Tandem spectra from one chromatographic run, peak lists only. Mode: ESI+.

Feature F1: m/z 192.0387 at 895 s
high, 15-50%	93.0707 111.9688 123.9645 146.9645 151.0116 164.9890 176.0408 178.9621
top, 50-100%	110.9555 113.9637 128.9495 172.0258 181.0326 192.0371

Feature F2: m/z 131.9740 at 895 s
mid, 4-15%	83.0373 87.0033 98.0066 100.0130 101.0253 112.0253 112.9563 117.9327 126.9984
high, 15-50%	86.0964 88.0133 118.9430 121.9639
top, 50-100%	122.0200

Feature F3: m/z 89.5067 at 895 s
mid, 4-15%	82.9965
high, 15-50%	77.9986
top, 50-100%	87.0040

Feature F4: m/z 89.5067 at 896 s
mid, 4-15%	82.9965
high, 15-50%	77.9985
top, 50-100%	87.0039

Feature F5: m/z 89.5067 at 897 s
mid, 4-15%	77.0013 82.9960 86.0071 88.0043
high, 15-50%	81.9374
top, 50-100%	77.9983 87.0042

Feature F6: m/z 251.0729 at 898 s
high, 15-50%	84.0441 101.9386 123.0807 170.9725 185.0144 200.0498 225.8821 235.0861 249.0459
top, 50-100%	169.9875 195.0678 221.0626 226.9250 229.0879

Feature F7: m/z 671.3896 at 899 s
mid, 4-15%	183.1015 185.0584 213.0540 243.0601 243.1723 258.0870 259.0968 346.2437 364.0030 367.0052 471.1123
high, 15-50%	350.1423
top, 50-100%	345.2415 349.1402

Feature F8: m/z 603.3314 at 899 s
mid, 4-15%	125.0585 228.0797 229.0847 281.0830 327.1563 343.1979 350.1414 386.1159 444.8874
high, 15-50%	213.0515 243.1712 346.2496
top, 50-100%	345.2403 349.1424

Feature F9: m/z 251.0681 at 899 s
high, 15-50%	84.9574 103.0531 121.9642 171.0033 193.0831 212.0541 213.0556 239.0729
top, 50-100%	111.9703 208.9132 226.9185 237.0585 249.1163 251.0660

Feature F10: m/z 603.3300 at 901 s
mid, 4-15%	81.0301 125.0571 183.0979 213.0560 228.0769 229.0837 243.0646 281.0834 347.2462 350.1449
high, 15-50%	243.1723 346.2433
top, 50-100%	345.2416 349.1433

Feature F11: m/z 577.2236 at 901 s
mid, 4-15%	243.1725 345.2406 346.2410 350.1433
top, 50-100%	349.1425

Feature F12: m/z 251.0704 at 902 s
mid, 4-15%	78.0474 97.9715 133.9720 141.0237 196.0699 208.9151 209.0564 213.0523 223.9288 224.9850 230.8871 249.0473
high, 15-50%	195.0659
top, 50-100%	251.0716

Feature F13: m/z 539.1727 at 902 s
mid, 4-15%	280.1326 282.0826 300.0962
high, 15-50%	299.0900
top, 50-100%	281.0806

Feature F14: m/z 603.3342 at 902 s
mid, 4-15%	81.0316 125.0589 183.0956 229.0872 243.1765 281.0728 350.1473
high, 15-50%	213.0549 346.2470
top, 50-100%	345.2434 349.1430

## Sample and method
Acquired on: maXis 4G
Sample: method: maXis 4G LC-MS; run type: blank
Dataset: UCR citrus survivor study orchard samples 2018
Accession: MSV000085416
